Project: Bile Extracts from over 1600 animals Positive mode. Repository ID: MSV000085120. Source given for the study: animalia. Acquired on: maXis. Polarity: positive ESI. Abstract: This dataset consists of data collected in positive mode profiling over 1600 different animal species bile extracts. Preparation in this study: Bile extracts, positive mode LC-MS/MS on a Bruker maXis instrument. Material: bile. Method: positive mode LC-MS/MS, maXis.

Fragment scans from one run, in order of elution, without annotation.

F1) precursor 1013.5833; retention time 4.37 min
(337.2519,17);
(338.2542,5);
(462.2670,100);
(463.2713,33);
(464.2698,10);
(480.2772,51);
(481.2775,14);
(482.2785,4);
(498.2873,22);
(499.2907,8);
(516.2999,6);
(520.2703,13)

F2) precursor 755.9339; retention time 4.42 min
(126.0247,9);
(148.0023,4);
(184.0732,8);
(208.0613,7);
(337.2501,18);
(338.2531,10);
(355.2578,5);
(462.2173,16);
(462.2681,67);
(463.2689,18);
(464.2516,7);
(480.2767,100);
(481.2808,23);
(482.2647,12);
(498.2865,27);
(499.2967,5);
(500.2785,4);
(517.2955,4);
(520.2693,23);
(521.2386,4);
(521.2768,4);
(554.2476,4)

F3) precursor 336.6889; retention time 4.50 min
(104.1108,21);
(137.0482,100);
(175.1517,3);
(184.0750,95);
(185.0777,5);
(189.1659,4);
(258.1083,12);
(318.2118,3)

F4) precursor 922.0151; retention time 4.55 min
(184.0732,20);
(337.2462,13);
(338.1976,5);
(354.2738,26);
(355.2781,11);
(372.2620,9);
(372.2949,26);
(390.2962,6);
(430.2534,6);
(430.2823,7);
(431.2924,6);
(462.2673,39);
(463.2681,12);
(464.2008,5);
(464.2683,5);
(480.2795,12);
(481.2781,8);
(498.2869,13);
(499.2928,7);
(510.2787,6);
(554.2277,6);
(922.0193,100)

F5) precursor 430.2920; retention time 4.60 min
(100.0773,3);
(121.0957,3);
(147.1171,5);
(149.1363,6);
(159.1221,4);
(161.1353,10);
(177.1385,4);
(184.0703,11);
(189.1287,4);
(201.1562,6);
(216.1453,3);
(219.0799,3);
(237.0997,3);
(248.2107,3);
(255.2161,3);
(321.2678,3);
(339.1971,3);
(349.2416,3);
(406.3354,3);
(430.2918,100)

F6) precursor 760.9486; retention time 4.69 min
(148.0083,3);
(184.0750,5);
(464.2797,100);
(465.2847,34);
(466.2784,10);
(482.2937,15);
(486.2641,24);
(487.2617,7);
(504.2809,24);
(505.2777,9);
(522.2853,57);
(523.2863,17);
(524.2849,5)

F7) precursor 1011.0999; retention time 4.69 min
(462.2663,8);
(464.1637,3);
(464.2824,100);
(465.2837,29);
(466.2826,10);
(480.2807,8);
(482.2901,43);
(483.2956,15);
(484.2941,5);
(486.2636,3);
(498.2855,5);
(500.3047,16);
(501.2950,6);
(504.2752,15);
(505.2749,3);
(520.2752,5);
(522.2851,92);
(523.2894,29);
(524.2874,11);
(999.6006,8);
(1000.6205,6)

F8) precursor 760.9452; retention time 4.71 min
(148.0064,5);
(184.0739,8);
(201.1631,3);
(208.0662,4);
(339.2563,4);
(464.2805,100);
(465.2852,29);
(466.2838,14);
(482.2828,10);
(483.2903,4);
(486.2628,28);
(487.2729,8);
(488.2590,3);
(504.2763,30);
(505.2771,10);
(506.2747,4);
(522.2862,62);
(523.2825,20);
(524.2819,9)

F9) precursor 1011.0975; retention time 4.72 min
(462.2679,6);
(464.1867,4);
(464.2804,100);
(465.2839,32);
(466.2783,11);
(480.2752,8);
(482.2936,40);
(483.2970,13);
(484.3009,4);
(498.2856,9);
(500.3020,17);
(501.3043,6);
(504.2289,3);
(504.2805,10);
(512.3282,5);
(516.3025,5);
(520.2751,4);
(522.2823,67);
(523.2899,25);
(524.2817,10);
(999.5851,6);
(1000.5989,5)

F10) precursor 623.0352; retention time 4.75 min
(269.9385,6);
(287.9434,5);
(289.9421,6);
(291.9441,5);
(329.9606,5);
(331.9532,12);
(333.9549,5);
(349.9625,5);
(351.9596,10);
(353.9544,5);
(393.9698,23);
(413.9755,14);
(415.9718,13);
(455.9861,22);
(457.9805,6);
(475.9947,22);
(477.9890,38);
(478.9885,5);
(540.0047,100);
(541.0106,12);
(558.0172,31);
(623.0329,86)

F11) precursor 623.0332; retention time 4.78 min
(184.0754,5);
(289.9432,7);
(291.9404,5);
(309.9505,5);
(331.9530,11);
(351.9529,7);
(352.9433,4);
(393.9696,20);
(395.9634,6);
(413.9763,12);
(415.9745,14);
(455.9886,15);
(457.9797,4);
(475.9907,22);
(477.9906,41);
(478.9887,5);
(540.0058,100);
(541.0023,10);
(542.0106,4);
(558.0164,31);
(559.0161,4);
(623.0308,84)

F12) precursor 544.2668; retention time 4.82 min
(104.1085,18);
(125.0004,5);
(137.0537,2);
(148.0023,3);
(157.1041,2);
(184.0735,71);
(241.2008,2);
(242.0111,3);
(473.2394,3);
(492.2583,2);
(542.2581,4);
(544.2668,100)

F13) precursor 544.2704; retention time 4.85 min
(104.1080,6);
(183.1192,4);
(184.0351,3);
(184.0755,52);
(193.1337,4);
(199.1556,3);
(241.2066,5);
(245.1784,3);
(304.1508,4);
(336.0972,3);
(341.1409,3);
(464.2805,4);
(487.2365,5);
(488.1261,2);
(491.2703,4);
(502.1395,2);
(520.2451,3);
(526.2466,3);
(527.2499,3);
(538.2590,3);
(542.2482,8);
(544.2640,100)

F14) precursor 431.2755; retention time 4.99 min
(104.1107,6);
(119.0831,6);
(131.0752,6);
(136.0632,18);
(137.0482,8);
(151.0838,7);
(159.1205,8);
(184.0752,26);
(185.0727,7);
(213.1694,6);
(218.1218,6);
(227.1398,6);
(240.0969,9);
(241.1973,11);
(255.2178,12);
(285.1760,6);
(320.2239,6);
(341.1469,6);
(345.1640,6);
(413.3033,8);
(429.2957,6);
(431.2795,100)

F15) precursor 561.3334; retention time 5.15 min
(104.1119,45);
(137.0516,8);
(146.9838,37);
(176.9967,8);
(177.1276,9);
(184.0738,81);
(338.2802,6);
(375.2428,20);
(376.2484,16);
(377.2681,26);
(378.2744,7);
(499.1697,6);
(499.2404,41);
(500.2354,22);
(501.1482,8);
(501.1909,10);
(501.2587,100);
(502.2175,10);
(502.2598,14);
(503.2738,13);
(538.2434,9);
(543.3044,6)

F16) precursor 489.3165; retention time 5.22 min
(104.1124,7);
(108.0519,6);
(147.9949,8);
(174.9601,9);
(184.0712,63);
(227.1352,7);
(279.0804,6);
(313.2783,7);
(333.2155,6);
(366.1483,6);
(392.2142,6);
(427.1785,7);
(427.2512,7);
(427.3155,48);
(428.2378,8);
(428.3326,12);
(443.3245,7);
(445.3337,14);
(446.3441,6);
(471.3026,100);
(472.2841,16);
(489.3195,79)

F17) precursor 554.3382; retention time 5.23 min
(104.1085,9);
(125.0021,3);
(140.0686,5);
(184.0754,100);
(185.0759,7);
(238.0847,3);
(256.0956,4);
(312.1213,5);
(331.1081,3);
(424.2078,11);
(425.2069,4);
(497.2285,4);
(499.2070,5);
(499.2516,12)

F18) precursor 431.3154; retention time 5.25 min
(105.0728,5);
(109.1051,6);
(133.1001,8);
(135.1160,5);
(137.0204,9);
(137.0485,100);
(159.1182,6);
(161.1322,5);
(184.0747,33);
(199.1501,8);
(201.1718,4);
(202.1068,4);
(213.1716,8);
(227.1812,5);
(237.1601,4);
(239.1803,8);
(254.1996,6);
(255.2136,4);
(337.2534,8);
(367.2948,5);
(413.3062,14);
(415.2751,9)

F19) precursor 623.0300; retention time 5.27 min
(125.9939,5);
(184.0737,8);
(247.9358,5);
(287.9504,6);
(289.9426,7);
(309.9483,4);
(331.9529,8);
(351.9547,10);
(393.9685,19);
(395.9654,7);
(411.9741,5);
(413.9767,14);
(415.9720,13);
(455.9870,19);
(457.9819,7);
(475.9919,22);
(477.9891,37);
(540.0068,100);
(541.0085,9);
(558.0157,31);
(559.0142,5);
(623.0297,80)

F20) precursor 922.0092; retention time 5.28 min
(104.0906,7);
(184.0740,51);
(397.2314,5);
(459.4039,5);
(465.2784,5);
(521.3070,6);
(544.2651,5);
(644.0130,5);
(648.1575,5);
(696.2194,5);
(920.4588,6);
(922.0154,100)

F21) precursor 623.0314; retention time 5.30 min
(184.0748,13);
(204.9754,7);
(289.9455,8);
(309.9518,5);
(329.9599,5);
(331.9573,11);
(333.9519,6);
(351.9630,11);
(353.9558,6);
(373.9639,5);
(393.9710,30);
(395.9645,4);
(413.9754,18);
(415.9680,15);
(455.9877,22);
(457.9763,8);
(475.9956,20);
(477.9876,43);
(540.0041,100);
(541.0066,18);
(558.0185,33);
(623.0308,84)

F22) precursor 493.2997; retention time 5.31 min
(102.0966,5);
(124.9974,6);
(130.0861,7);
(137.0504,17);
(146.9679,7);
(147.1180,10);
(163.1646,6);
(173.1301,6);
(178.0898,5);
(184.0741,100);
(185.0738,6);
(189.1606,7);
(201.1648,5);
(203.1841,5);
(215.1802,15);
(237.1561,6);
(255.2180,7);
(256.2108,9);
(273.7050,9);
(371.0925,7);
(410.1066,5);
(491.3447,6)

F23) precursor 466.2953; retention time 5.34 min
(108.0162,6);
(126.0243,27);
(133.0997,7);
(135.1206,8);
(140.0747,8);
(159.1151,9);
(161.1347,18);
(163.1510,7);
(177.1326,12);
(184.0762,100);
(185.0787,9);
(189.1700,6);
(191.1437,12);
(203.1672,7);
(208.0616,14);
(215.1804,7);
(231.1893,6);
(258.1061,6);
(302.1468,10);
(313.2068,8);
(323.2689,11);
(341.2838,7)

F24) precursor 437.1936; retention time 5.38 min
(95.0606,1);
(119.0878,1);
(125.0008,1);
(128.0777,1);
(130.1093,1);
(142.0465,1);
(175.0767,1);
(184.0322,1);
(184.0766,10);
(185.0820,1);
(206.1208,1);
(209.1200,1);
(215.1806,1);
(278.2045,1);
(302.8467,1);
(303.0647,1);
(303.1146,3);
(304.1292,1);
(332.2262,1);
(345.2407,1);
(367.2375,1);
(437.1912,100)

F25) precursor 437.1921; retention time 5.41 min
(106.0702,1);
(120.0900,1);
(121.0883,1);
(121.1071,1);
(125.0065,2);
(175.1461,1);
(184.0267,1);
(184.0746,13);
(185.0773,1);
(199.0371,1);
(203.1841,1);
(207.0125,1);
(256.0777,1);
(257.2260,1);
(259.0970,1);
(259.1844,1);
(276.1510,1);
(300.1314,1);
(303.1229,8);
(367.2287,1);
(381.3308,1);
(437.1912,100)

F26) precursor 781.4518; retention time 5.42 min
(184.0747,26);
(365.2330,4);
(367.1852,3);
(367.2420,17);
(368.2466,3);
(437.1923,100);
(438.1327,4);
(438.1944,27);
(439.1737,5);
(439.2037,5)

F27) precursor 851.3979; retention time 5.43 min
(184.0749,33);
(437.0610,5);
(437.1892,100);
(438.1861,29);
(439.1956,7);
(560.3235,4)

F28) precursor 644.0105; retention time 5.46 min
(104.1091,10);
(114.0695,5);
(145.0899,4);
(158.9864,5);
(184.0338,12);
(184.0710,100);
(185.0744,7);
(234.1237,6);
(335.2273,5);
(359.1804,4);
(394.1621,5);
(412.1112,5);
(468.3563,4);
(501.6890,5);
(544.2845,5);
(545.3657,6);
(555.2767,5);
(556.2441,5);
(644.0128,12)

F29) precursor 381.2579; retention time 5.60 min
(104.1057,4);
(109.1018,7);
(114.0684,11);
(124.9988,6);
(145.0950,5);
(174.0902,4);
(179.1194,4);
(184.0747,100);
(185.0845,7);
(193.1310,5);
(197.0504,4);
(224.1449,5);
(263.1186,4);
(287.9352,4);
(295.2043,5);
(316.2624,4);
(349.2201,4);
(361.2336,4);
(363.2968,4);
(379.2927,5);
(381.2603,26)

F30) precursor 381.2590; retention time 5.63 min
(98.0756,4);
(104.1151,6);
(107.0565,7);
(118.0609,4);
(125.0024,14);
(140.0965,3);
(184.0748,100);
(184.1311,5);
(186.0861,3);
(214.1448,3);
(221.0363,4);
(231.0815,4);
(234.1563,4);
(319.2304,4);
(326.3162,4);
(362.2365,3);
(379.2500,4);
(381.2554,12)

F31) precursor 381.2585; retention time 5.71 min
(107.0924,5);
(108.0509,4);
(119.0879,6);
(124.9997,19);
(167.1206,4);
(172.0801,4);
(172.9697,4);
(184.0152,5);
(184.0375,11);
(184.0735,100);
(185.0775,7);
(186.1479,5);
(206.0499,5);
(220.1700,6);
(228.1512,4);
(240.1835,4);
(241.0393,4);
(258.1852,4);
(284.1946,4);
(290.2197,7);
(340.2173,4);
(381.2576,17)

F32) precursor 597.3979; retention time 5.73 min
(104.1121,15);
(109.0982,13);
(135.1228,14);
(141.0194,42);
(175.1517,13);
(184.0740,100);
(185.0785,12);
(187.1447,12);
(189.1590,10);
(201.1636,27);
(202.1708,10);
(203.1452,19);
(215.1777,20);
(217.1651,15);
(243.2093,16);
(275.2269,13);
(383.3285,16);
(385.3489,65);
(386.3526,19);
(401.3323,11);
(483.2520,36);
(562.3802,13)

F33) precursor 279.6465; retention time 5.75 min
(104.1079,26);
(105.1137,5);
(125.0021,12);
(131.0027,6);
(136.9359,5);
(149.0180,14);
(162.9460,5);
(163.0280,5);
(167.0267,7);
(172.9556,6);
(184.0741,100);
(185.0774,8);
(190.9661,7);
(198.9688,9);
(210.9669,5);
(216.9789,26);
(228.9804,23);
(240.0980,19);
(244.0340,11);
(246.9888,8);
(254.9956,8);
(273.0066,6)

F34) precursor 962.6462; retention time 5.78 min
(104.1092,24);
(184.0746,10);
(483.2460,46);
(484.2520,14);
(542.3188,100);
(543.3244,28);
(544.3327,10)

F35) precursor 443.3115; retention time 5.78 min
(109.1041,1);
(110.1114,1);
(123.1203,1);
(125.0004,5);
(137.0520,4);
(184.0745,29);
(185.0728,2);
(187.0288,1);
(187.0646,1);
(193.1755,1);
(216.1624,1);
(220.1816,1);
(227.1675,2);
(240.1004,2);
(247.0795,1);
(248.1619,1);
(351.1917,2);
(369.1969,1);
(435.1910,2);
(441.2953,5);
(443.3126,100)

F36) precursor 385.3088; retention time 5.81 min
(109.1024,7);
(113.0951,7);
(125.0017,12);
(133.1011,7);
(145.1040,9);
(159.1188,12);
(161.1337,8);
(173.1338,7);
(183.1168,10);
(184.0733,100);
(185.0792,14);
(185.1335,10);
(199.1510,7);
(213.1617,8);
(239.1786,8);
(241.1924,10);
(253.1958,6);
(280.2146,8);
(295.2238,6);
(349.2941,9);
(365.2874,6);
(367.3006,18)

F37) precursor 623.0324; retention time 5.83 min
(184.0739,42);
(269.9396,7);
(287.9441,5);
(289.9346,10);
(290.9255,6);
(329.9622,9);
(331.9520,11);
(351.9566,12);
(373.9676,6);
(393.9698,24);
(395.9610,5);
(413.9744,19);
(415.9742,20);
(455.9807,17);
(475.9943,24);
(477.9890,39);
(540.0050,100);
(541.0079,18);
(557.9424,5);
(558.0187,34);
(559.0132,6);
(623.0305,92)

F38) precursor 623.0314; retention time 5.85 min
(125.9872,5);
(184.0755,41);
(269.9383,6);
(289.9429,8);
(290.9298,5);
(331.9464,12);
(349.9566,5);
(351.9594,10);
(353.9579,7);
(393.9700,22);
(395.9646,6);
(413.9715,13);
(415.9694,9);
(455.9837,17);
(457.9875,8);
(475.9958,20);
(477.9899,38);
(540.0054,100);
(541.0093,11);
(558.0171,32);
(559.0256,5);
(623.0320,95)

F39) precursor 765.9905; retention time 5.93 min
(104.1091,40);
(184.0743,36);
(459.2448,38);
(460.2529,10);
(496.3357,10);
(518.3197,100);
(519.3258,29);
(520.3279,5)

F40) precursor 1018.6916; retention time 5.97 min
(104.1086,13);
(184.0746,100);
(185.0759,7);
(459.2446,10);
(460.2474,6);
(496.3408,36);
(497.3396,12);
(498.3554,4);
(518.3194,17);
(519.3294,11);
(520.3409,7);
(522.3517,30);
(523.3568,11);
(544.3074,4);
(544.3427,4);
(1018.6877,3)

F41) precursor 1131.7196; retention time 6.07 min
(104.1103,14);
(184.0735,89);
(185.0784,4);
(485.2534,6);
(486.2710,3);
(504.3501,4);
(522.3525,100);
(523.3523,23);
(524.3667,4);
(536.3499,3);
(544.2449,4);
(544.3362,24);
(545.3380,8);
(610.3705,64);
(611.3707,21);
(612.3684,6);
(632.3573,4);
(1131.7252,17)

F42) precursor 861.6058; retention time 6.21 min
(184.0748,100);
(185.0761,3);
(532.3305,4);
(544.3466,4);
(605.4855,4);
(676.5359,3);
(678.4603,9);
(678.5398,37);
(679.5334,15);
(680.5382,7);
(802.4164,4);
(802.5395,40);
(803.5306,12);
(804.4984,4);
(804.5479,6);
(861.6042,17)

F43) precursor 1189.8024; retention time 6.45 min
(104.1095,10);
(184.0751,96);
(185.0768,6);
(487.2841,5);
(506.3614,6);
(524.2538,3);
(524.3690,100);
(525.3733,28);
(526.3805,7);
(546.3547,19);
(547.3581,5);
(666.4327,62);
(667.4355,20);
(668.4398,5);
(688.4138,8);
(1189.8186,23)

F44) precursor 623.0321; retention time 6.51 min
(184.0742,100);
(185.0752,4);
(393.9725,6);
(413.9792,4);
(415.9700,3);
(455.9768,4);
(475.9909,4);
(477.9903,9);
(540.0089,21);
(541.0112,3);
(558.0183,7);
(623.0345,22)

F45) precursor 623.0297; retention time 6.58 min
(184.0745,89);
(269.9366,5);
(287.9550,7);
(289.9422,9);
(329.9526,6);
(331.9557,13);
(333.9496,6);
(344.2138,5);
(351.9608,8);
(373.9624,5);
(393.9724,19);
(413.9770,13);
(415.9688,13);
(455.9886,14);
(457.9774,5);
(475.9894,20);
(477.9880,36);
(478.9890,6);
(540.0071,100);
(541.0030,15);
(558.0129,33);
(623.0316,98)

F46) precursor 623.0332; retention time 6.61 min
(184.0725,53);
(245.9409,5);
(283.0251,5);
(287.9510,5);
(289.9413,8);
(290.9263,7);
(291.9363,7);
(331.9553,13);
(344.2198,9);
(351.9582,8);
(393.9708,18);
(413.9750,16);
(415.9698,14);
(455.9873,14);
(457.9835,14);
(475.9923,21);
(477.9909,35);
(478.9662,5);
(540.0065,100);
(541.0092,14);
(558.0194,43);
(623.0331,98)

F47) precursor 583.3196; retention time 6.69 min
(95.0826,7);
(97.1035,5);
(98.9899,21);
(104.1076,5);
(125.0024,10);
(155.0099,56);
(184.0738,100);
(185.0755,11);
(186.0737,6);
(208.1205,5);
(219.1041,5);
(249.2760,4);
(267.2679,9);
(277.0543,4);
(333.2436,5);
(339.2762,5);
(341.3035,17);
(342.3117,10);
(384.2170,4);
(558.0204,7);
(581.1522,4);
(581.2751,4)

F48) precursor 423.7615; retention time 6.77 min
(125.0007,10);
(163.0172,17);
(181.0216,7);
(184.0747,100);
(185.0791,7);
(229.0724,7);
(240.1017,4);
(247.0862,38);
(259.1018,4);
(261.0966,4);
(269.0978,4);
(283.2665,4);
(287.1159,16);
(331.2106,4);
(333.1742,5);
(351.1807,20);
(352.1891,5);
(369.1929,50);
(370.1977,10);
(387.2034,47);
(388.2105,13);
(419.2538,13)

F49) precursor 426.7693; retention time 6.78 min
(124.9995,9);
(146.1241,3);
(163.0132,5);
(184.0751,100);
(185.0707,4);
(229.0787,6);
(241.0807,3);
(247.0869,18);
(248.0867,3);
(252.0887,3);
(259.1165,3);
(269.1107,3);
(287.1068,5);
(331.2100,4);
(351.1834,11);
(352.1841,8);
(369.1955,16);
(373.1778,4);
(387.1992,13);
(388.2072,6);
(389.1998,4);
(420.2487,4)

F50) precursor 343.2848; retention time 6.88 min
(98.9886,6);
(184.0723,100);
(185.0692,6);
(256.2618,8);
(264.2259,5);
(264.2661,52);
(265.2731,20);
(283.2523,7);
(301.1243,5)

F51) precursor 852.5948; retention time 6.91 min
(125.0030,3);
(184.0738,100);
(185.0788,5);
(671.4694,4);
(673.5002,17);
(674.4994,4);
(795.4777,3);
(797.4912,11);
(852.5876,3)

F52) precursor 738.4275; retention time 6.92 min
(125.0034,4);
(146.9784,3);
(168.9645,100);
(169.9715,7);
(184.0742,100);
(185.0814,8);
(186.0847,6);
(228.0320,5);
(283.0215,9);
(455.1587,3);
(477.3148,7);
(487.2856,3);
(533.3800,6);
(554.3116,4);
(554.3756,13);
(555.3461,9);
(556.3657,4);
(679.3555,22);
(680.3654,8);
(738.4291,38)

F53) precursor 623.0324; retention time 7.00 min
(125.9959,6);
(184.0732,42);
(289.9449,12);
(290.9262,6);
(331.9509,15);
(351.9644,9);
(352.9358,7);
(353.9552,6);
(393.9705,22);
(411.9794,7);
(413.9751,22);
(415.9714,12);
(455.9866,27);
(457.9839,8);
(475.9934,22);
(476.9956,6);
(477.9848,42);
(478.9892,8);
(539.9999,94);
(541.0068,20);
(558.0170,37);
(623.0312,100)

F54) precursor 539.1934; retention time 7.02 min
(114.0699,5);
(125.0082,13);
(137.0477,8);
(148.0010,6);
(184.0708,100);
(200.9523,5);
(209.1144,11);
(223.1358,8);
(235.0943,6);
(235.1316,25);
(249.1446,19);
(331.2305,8);
(349.1428,5);
(349.2278,95);
(350.2370,23);
(371.1982,6);
(399.2559,5);
(437.0988,6);
(487.2715,11);
(491.2871,5);
(536.4031,5);
(539.1996,33)

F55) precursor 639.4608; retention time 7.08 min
(184.0748,64);
(331.2219,100);
(332.2229,19);
(333.2388,3);
(335.2622,6)

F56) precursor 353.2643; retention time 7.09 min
(104.1140,6);
(125.0003,11);
(184.0751,100);
(256.2683,5);
(264.2679,45);
(265.2719,8);
(331.2141,4)

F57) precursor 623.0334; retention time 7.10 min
(184.0737,38);
(287.9526,5);
(289.9447,8);
(331.9579,10);
(333.9512,5);
(351.9585,9);
(353.9564,7);
(393.9726,27);
(395.9632,6);
(411.9926,5);
(413.9806,8);
(414.9655,5);
(415.9716,15);
(455.9903,23);
(457.9915,8);
(475.9922,25);
(477.9904,46);
(539.9196,5);
(540.0062,100);
(541.0068,11);
(558.0182,31);
(623.0318,80)

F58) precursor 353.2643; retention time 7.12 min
(95.0896,4);
(100.9971,3);
(107.0938,7);
(111.1217,4);
(125.0041,21);
(143.0051,4);
(167.0232,7);
(184.0759,100);
(185.0770,15);
(195.1331,4);
(246.1117,3);
(256.2639,3);
(264.2057,6);
(264.2690,57);
(265.2703,14);
(266.2665,3);
(297.2641,3);
(308.2960,3);
(313.1968,3);
(331.2156,4);
(332.2204,6);
(353.2616,32)

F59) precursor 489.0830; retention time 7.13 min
(149.0257,76);
(150.0317,9);
(172.9562,32);
(174.9568,14);
(184.0761,100);
(185.0809,9);
(190.9653,25);
(192.9663,17);
(245.0107,27);
(245.0812,35);
(246.0142,11);
(247.0087,28);
(263.0486,54);
(264.0440,10);
(299.1224,51);
(300.1270,12);
(319.1086,91);
(320.1231,9);
(375.1724,79);
(376.1719,25);
(377.1612,9);
(489.0785,53)

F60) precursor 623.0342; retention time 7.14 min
(184.0742,37);
(269.9367,8);
(289.9459,7);
(309.9582,5);
(329.9451,6);
(331.9488,16);
(351.9543,13);
(353.9588,7);
(393.9729,21);
(395.9670,7);
(413.9762,15);
(415.9766,18);
(455.9856,25);
(475.9939,20);
(477.9899,47);
(478.9862,6);
(539.8955,9);
(540.0059,95);
(541.0098,19);
(558.0141,37);
(559.0219,5);
(623.0314,100)

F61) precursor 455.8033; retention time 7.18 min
(125.0023,6);
(137.0481,35);
(138.0464,3);
(184.0743,100);
(185.0753,6);
(211.0822,7)

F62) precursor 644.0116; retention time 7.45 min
(109.1018,7);
(110.1094,6);
(127.1117,7);
(144.0601,8);
(146.9827,100);
(164.9990,7);
(184.0722,80);
(187.1157,6);
(206.1365,6);
(229.1654,6);
(239.2450,11);
(264.2748,11);
(301.2119,11);
(331.2342,7);
(333.2379,7);
(363.2715,6);
(373.2610,6);
(439.3150,7);
(439.3777,41);
(440.3804,9);
(461.3587,36);
(585.2645,6)

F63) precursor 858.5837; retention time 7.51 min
(184.0740,100);
(185.0758,4);
(301.2062,11);
(673.5010,9);
(674.5051,4);
(675.5194,15);
(676.5226,6);
(797.4976,7);
(798.4729,5);
(799.5175,13);
(800.4940,5);
(856.5047,3);
(858.5914,8)
